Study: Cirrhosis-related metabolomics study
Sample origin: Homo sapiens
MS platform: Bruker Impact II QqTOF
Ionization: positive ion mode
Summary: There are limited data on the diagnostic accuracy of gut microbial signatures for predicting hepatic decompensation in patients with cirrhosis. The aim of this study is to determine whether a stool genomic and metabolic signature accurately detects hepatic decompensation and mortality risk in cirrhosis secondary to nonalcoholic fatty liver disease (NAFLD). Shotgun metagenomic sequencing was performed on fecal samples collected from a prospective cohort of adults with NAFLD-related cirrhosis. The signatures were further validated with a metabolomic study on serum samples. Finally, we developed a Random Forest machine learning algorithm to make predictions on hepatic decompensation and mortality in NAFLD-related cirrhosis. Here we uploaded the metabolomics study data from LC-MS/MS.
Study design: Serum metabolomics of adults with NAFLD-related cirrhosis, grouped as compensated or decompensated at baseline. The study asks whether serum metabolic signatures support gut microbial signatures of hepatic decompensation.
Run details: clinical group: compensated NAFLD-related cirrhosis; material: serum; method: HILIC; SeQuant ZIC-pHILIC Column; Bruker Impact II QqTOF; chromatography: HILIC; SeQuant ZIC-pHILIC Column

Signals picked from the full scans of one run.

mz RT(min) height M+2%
173.988 17.64 5.9e2 -
433.273 17.64 4.6e2 -
631.518 17.69 2.2e3 -
749.013 17.69 1.3e3 -
1001.027 17.69 1.2e3 -
1002.375 17.69 1.2e3 -
943.026 17.69 8.8e2 -
970.696 17.69 8.8e2 -
83.050 17.69 7.3e2 -
921.043 17.69 6.6e2 -
673.518 17.69 4.9e2 -
783.686 17.69 4.9e2 -
986.516 17.69 4.3e2 -
911.521 17.74 1.4e3 -
337.997 17.74 6.7e2 -
811.361 17.74 5.1e2 -
419.999 17.78 2.5e3 -
163.039 17.78 9.4e2 -
591.013 17.78 7.3e2 -
863.511 17.78 7.2e2 -
913.017 17.78 6.2e2 -
119.012 17.78 5.9e2 -
965.692 17.78 5.9e2 -
829.517 17.83 2.6e3 -
888.362 17.83 1.1e3 -
833.692 17.83 7.6e2 -
739.996 17.83 7.6e2 -
732.995 17.88 2.4e3 -
82.038 17.88 6.7e2 -
658.000 17.88 5.2e2 -
180.984 17.88 4.9e2 -
721.008 17.93 2.4e3 -
728.013 17.97 1.8e3 -
769.012 17.97 1.8e3 -
639.004 17.97 1.5e3 -
687.009 17.97 1.5e3 -
646.010 17.97 1.4e3 -
810.016 17.97 1.3e3 -
344.990 17.97 9.9e2 -
728.512 17.97 6.1e2 -
941.011 18.02 2.0e3 -
646.991 18.02 1.0e3 -
818.983 18.02 7.6e2 -
874.976 18.07 2.0e3 -
584.961 18.07 1.8e3 -
926.997 18.07 1.3e3 -
702.983 18.07 6.3e2 -
912.974 18.07 5.7e2 -
262.989 18.07 5.6e2 -
860.962 18.12 2.2e3 -
502.959 18.12 1.8e3 -
352.967 18.12 1.8e3 -
666.965 18.12 1.5e3 -
876.936 18.12 1.5e3 -
748.969 18.12 1.4e3 -
808.947 18.12 1.3e3 -
942.966 18.12 1.1e3 -
928.953 18.12 8.2e2 -
654.973 18.12 6.5e2 -
726.946 18.17 2.4e3 -
846.949 18.17 9.1e2 -
779.965 18.17 7.8e2 -
188.959 18.22 2.0e3 -
712.929 18.22 1.9e3 -
794.934 18.22 1.6e3 -
682.942 18.22 1.4e3 -
482.934 18.22 1.2e3 -
742.916 18.22 1.1e3 -
764.948 18.22 1.1e3 -
780.921 18.22 1.1e3 -
420.954 18.22 1.1e3 -
452.943 18.22 1.1e3 -
272.962 18.22 8.1e2 -
518.931 18.27 2.0e3 -
106.954 18.27 1.5e3 -
600.936 18.27 1.4e3 -
660.916 18.27 1.3e3 -
728.905 18.27 1.2e3 -
616.912 18.27 1.1e3 -
862.927 18.27 7.5e2 -
140.073 18.27 7.0e2 -
534.906 18.32 1.9e3 -
368.941 18.32 1.7e3 -
646.900 18.32 1.5e3 -
318.925 18.32 1.1e3 -
436.928 18.32 9.6e2 -
468.915 18.32 8.7e2 -
632.930 18.32 7.9e2 -
580.908 18.32 7.7e2 -
602.894 18.32 5.9e2 -
272.921 18.32 5.8e2 -
564.895 18.37 2.1e3 -
578.915 18.37 1.4e3 -
496.908 18.37 1.4e3 -
632.886 18.37 8.1e2 -
400.930 18.37 8.1e2 -
288.935 18.37 7.8e2 -
744.878 18.37 7.6e2 -
676.896 18.37 6.3e2 -
360.965 18.37 5.8e2 -
504.911 18.37 5.3e2 -
550.882 18.40 1.6e3 -
414.905 18.40 1.3e3 -
124.927 18.40 1.3e3 -
236.922 18.40 1.3e3 -
452.903 18.40 1.3e3 -
484.890 18.40 7.2e2 -
648.860 18.40 6.7e2 -
648.898 18.40 6.1e2 -
552.879 18.40 5.4e2 -
386.913 18.40 4.2e2 -
204.933 18.43 2.1e3 -
482.891 18.43 1.5e3 -
580.870 18.43 8.1e2 -
662.873 18.43 7.3e2 -
468.876 18.43 7.0e2 -
206.931 18.43 4.5e2 -
384.914 18.46 1.5e3 -
318.885 18.46 9.6e2 -
220.907 18.47 1.1e3 -
332.901 18.47 1.1e3 -
400.888 18.47 7.7e2 -
246.213 18.47 4.7e2 -
320.884 18.47 4.6e2 -
156.047 18.51 2.4e3 -
304.909 18.51 6.5e2 -
288.895 18.51 9.6e2 -
376.941 18.51 5.4e2 -
498.870 18.52 6.0e2 -
159.002 18.52 4.8e2 -
370.898 18.54 6.2e2 -
175.033 18.54 4.4e2 -
384.917 18.54 8.7e2 -
114.071 18.54 5.4e2 -
177.012 18.69 5.8e2 -
217.044 18.69 5.0e2 -
106.954 18.70 4.5e2 -
187.000 18.82 6.5e2 -
116.990 18.85 6.8e2 -
159.001 18.89 8.9e2 -
138.943 18.92 5.4e2 -
175.125 18.95 6.0e2 -
112.899 18.95 5.2e2 -
98.999 18.95 4.5e2 -
315.240 18.96 7.1e2 -
147.117 18.96 5.0e2 -
116.990 18.98 6.6e2 -
177.012 18.98 5.3e2 -
175.123 19.00 5.0e2 -
315.236 19.03 5.8e2 -
311.207 19.04 9.0e2 -
177.011 19.08 6.8e2 -
116.990 19.08 6.1e2 -
173.988 19.08 4.3e2 -
311.205 19.12 6.1e2 -
177.012 19.14 6.3e2 -
73.068 19.14 4.3e2 -
82.030 19.15 8.9e2 -
277.020 19.19 5.4e2 -
329.216 19.22 6.5e2 -
219.059 19.26 4.3e2 -
173.991 19.27 4.3e2 -
315.238 19.28 8.1e2 -
140.073 19.31 9.3e2 -
329.219 19.37 5.3e2 -
125.074 19.38 3.8e2 -
217.044 19.41 6.4e2 -
311.204 19.42 4.8e2 -
235.054 19.42 4.2e2 -
116.990 19.43 6.1e2 -
246.212 19.45 1.1e3 -
329.218 19.45 5.8e2 -
173.991 19.45 4.3e2 -
155.979 19.46 8.1e2 -
277.020 19.50 5.3e2 -
311.207 19.51 8.1e2 -
173.990 19.52 9.5e2 -
315.240 19.63 7.8e2 -
329.218 19.64 5.2e2 -
159.001 19.65 7.1e2 -
140.073 19.67 9.9e2 -
277.019 19.70 4.5e2 -
219.060 19.71 5.4e2 -
315.238 19.74 7.6e2 -
147.118 19.75 4.8e2 -
235.054 19.80 5.9e2 -
329.218 19.80 5.4e2 -
277.019 19.84 6.4e2 -
217.044 19.88 8.1e2 -
163.023 19.94 4.4e2 -
246.212 20.01 8.5e2 -
159.002 20.02 6.5e2 -
311.204 20.08 6.8e2 -
173.991 20.08 4.3e2 -
277.020 20.09 4.0e2 -
235.055 20.11 3.9e2 -
177.012 20.14 7.1e2 -
329.216 20.16 4.6e2 -
73.068 20.17 6.2e2 -
217.044 20.19 6.8e2 -
163.023 20.20 5.3e2 -
277.019 20.22 4.9e2 -
237.070 20.24 5.7e2 -
219.060 20.25 4.8e2 -
125.075 20.25 6.2e2 -
177.012 20.28 6.9e2 -
246.211 20.34 5.7e2 -
98.979 20.42 2.0e3 -
329.217 20.44 5.9e2 -
246.214 20.49 6.9e2 -
235.054 20.49 5.6e2 -
305.975 20.49 4.9e2 -
163.022 20.50 4.8e2 -
175.033 20.54 1.2e3 -
246.211 20.56 7.5e2 -
235.055 20.63 5.2e2 -
329.218 20.65 6.1e2 -
305.973 20.68 5.8e2 -
217.044 20.72 8.3e2 -
125.075 20.72 3.9e2 -
140.073 20.75 8.1e2 -
277.019 20.75 5.2e2 -
277.019 20.79 5.2e2 -
159.002 20.79 7.7e2 -
329.217 20.81 6.9e2 -
173.990 20.81 6.6e2 -
140.073 20.82 6.2e2 -
235.055 20.82 4.6e2 -
163.023 20.85 8.6e2 -
311.207 20.87 1.0e3 -
219.061 21.00 5.2e2 -
177.013 21.01 8.8e2 -
140.073 21.01 5.5e2 -
315.239 21.04 8.1e2 -
125.075 21.04 5.0e2 -
163.024 21.05 8.1e2 -
116.990 21.09 8.3e2 -
219.059 21.12 5.2e2 -
315.239 21.12 7.9e2 -
246.213 21.15 6.6e2 -
173.990 21.15 4.0e2 -
82.030 21.15 6.9e2 -
140.073 21.16 6.7e2 -
219.059 21.16 4.6e2 -
237.071 21.18 4.3e2 -
116.990 21.21 5.3e2 -
140.073 21.23 6.2e2 -
125.075 21.23 4.5e2 -
82.030 21.32 6.7e2 -
116.990 21.35 6.5e2 -
315.238 21.37 1.0e3 -
125.076 21.37 4.3e2 -
305.975 21.38 5.0e2 -
140.072 21.39 5.5e2 -
329.218 21.40 7.0e2 -
235.055 21.42 5.5e2 -
177.012 21.44 6.6e2 -
246.211 21.45 5.6e2 -
311.207 21.47 9.4e2 -
155.979 21.48 8.7e2 -
82.030 21.49 6.8e2 -
305.973 21.50 6.9e2 -
217.044 21.55 8.9e2 -
219.059 21.55 4.8e2 -
125.076 21.55 6.5e2 -
246.213 21.57 6.4e2 -
237.070 21.64 5.0e2 -
116.990 21.65 8.1e2 -
82.029 21.66 6.8e2 -
235.055 21.67 5.3e2 -
177.012 21.67 5.7e2 -
173.990 21.69 4.0e2 -
73.068 21.69 5.0e2 -
140.074 21.71 6.5e2 -
219.058 21.71 6.2e2 -
311.205 21.76 9.1e2 -
82.029 21.77 7.6e2 -
125.076 21.82 5.3e2 -
246.212 21.82 5.2e2 -
143.059 21.83 4.1e2 -
140.073 21.89 4.6e2 -
82.030 21.91 7.9e2 -
157.022 21.95 1.2e3 -
73.069 21.95 3.8e2 -
305.973 21.97 5.8e2 -
237.071 21.97 5.0e2 -
217.046 22.03 6.4e2 -
329.218 22.09 8.1e2 -
116.990 22.10 6.3e2 -
246.213 22.12 4.2e2 -
235.055 22.12 5.4e2 -
237.071 22.12 4.7e2 -
177.012 22.13 7.2e2 -
329.218 22.19 8.1e2 -
235.055 22.19 4.7e2 -
311.208 22.19 1.0e3 -
173.990 22.20 4.4e2 -
116.990 22.21 8.1e2 -
163.024 22.23 9.1e2 -
305.974 22.23 3.6e2 -
155.979 22.27 8.3e2 -
177.014 22.27 5.7e2 -
159.002 22.28 1.2e3 -
235.054 22.28 5.7e2 -
305.972 22.35 5.6e2 -
246.211 22.35 4.8e2 -
235.055 22.36 6.5e2 -
140.074 22.41 5.4e2 -
125.076 22.49 5.1e2 -
131.122 22.50 4.1e2 -
237.072 22.51 3.5e2 -
177.012 22.51 8.4e2 -
116.990 22.54 7.2e2 -
140.073 22.54 5.1e2 -
219.060 22.55 6.6e2 -
235.055 22.61 5.1e2 -
132.106 22.61 3.6e2 -
329.218 22.62 7.6e2 -
219.060 22.66 4.5e2 -
82.030 22.72 7.0e2 -
155.979 22.72 6.5e2 -
219.058 22.73 3.8e2 -
305.973 22.75 6.3e2 -
235.053 22.78 6.3e2 -
125.076 22.80 5.5e2 -
116.990 22.81 5.1e2 -
73.068 22.83 7.0e2 -
173.991 22.84 5.0e2 -
235.056 22.84 5.1e2 -
329.218 22.86 6.7e2 -
143.059 22.86 4.3e2 -
305.974 22.87 6.3e2 -
82.030 22.88 6.7e2 -
73.068 22.91 5.1e2 -
217.044 22.93 8.9e2 -
329.215 22.97 5.7e2 -
116.990 22.98 6.4e2 -
143.059 23.00 5.5e2 -
125.076 23.01 4.9e2 -
235.053 23.04 7.4e2 -
315.238 23.04 1.0e3 -
81.034 23.06 9.4e2 -
219.060 23.06 5.8e2 -
82.030 23.08 6.1e2 -
125.075 23.08 5.0e2 -
329.215 23.09 4.9e2 -
219.059 23.11 6.1e2 -
235.056 23.16 4.7e2 -
305.974 23.18 7.9e2 -
73.068 23.22 4.6e2 -
128.075 23.22 3.8e2 -
82.030 23.23 6.1e2 -
125.076 23.24 5.2e2 -
155.980 23.25 6.2e2 -
162.039 23.26 3.7e2 -
305.975 23.26 7.9e2 -
143.059 23.26 6.1e2 -
237.071 23.31 4.0e2 -
155.979 23.32 4.4e2 -
219.060 23.34 5.1e2 -
143.059 23.36 5.7e2 -
235.055 23.36 4.8e2 -
125.075 23.37 4.6e2 -
116.990 23.37 7.6e2 -
305.973 23.40 5.8e2 -
140.073 23.41 3.4e2 -
237.071 23.41 5.2e2 -
155.979 23.42 6.7e2 -
123.059 23.44 4.2e2 -
329.219 23.45 7.9e2 -
125.074 23.49 6.4e2 -
162.039 23.50 4.5e2 -
235.054 23.51 4.7e2 -
143.059 23.54 5.4e2 -
155.979 23.58 6.4e2 -
128.075 23.65 5.0e2 -
116.991 23.66 5.4e2 -
140.073 23.67 3.8e2 -
81.035 23.69 8.3e2 -
305.973 23.69 5.7e2 -
175.033 23.74 8.4e2 -
219.061 23.74 6.8e2 -
114.070 23.81 1.7e3 -
143.059 23.81 6.8e2 -
140.074 23.81 3.8e2 -
235.054 23.82 4.0e2 -
305.976 23.84 6.2e2 -
219.059 23.87 5.3e2 -
82.030 23.89 5.0e2 -
128.075 23.90 6.9e2 -
305.975 23.90 6.6e2 -
82.030 23.94 6.1e2 -
73.068 23.95 6.9e2 -
116.991 23.96 6.6e2 -
163.023 23.96 1.3e3 -
125.076 23.97 5.3e2 -
235.055 23.98 4.5e2 -
125.076 24.01 3.7e2 -
305.975 24.03 5.6e2 -
140.074 24.03 4.6e2 -
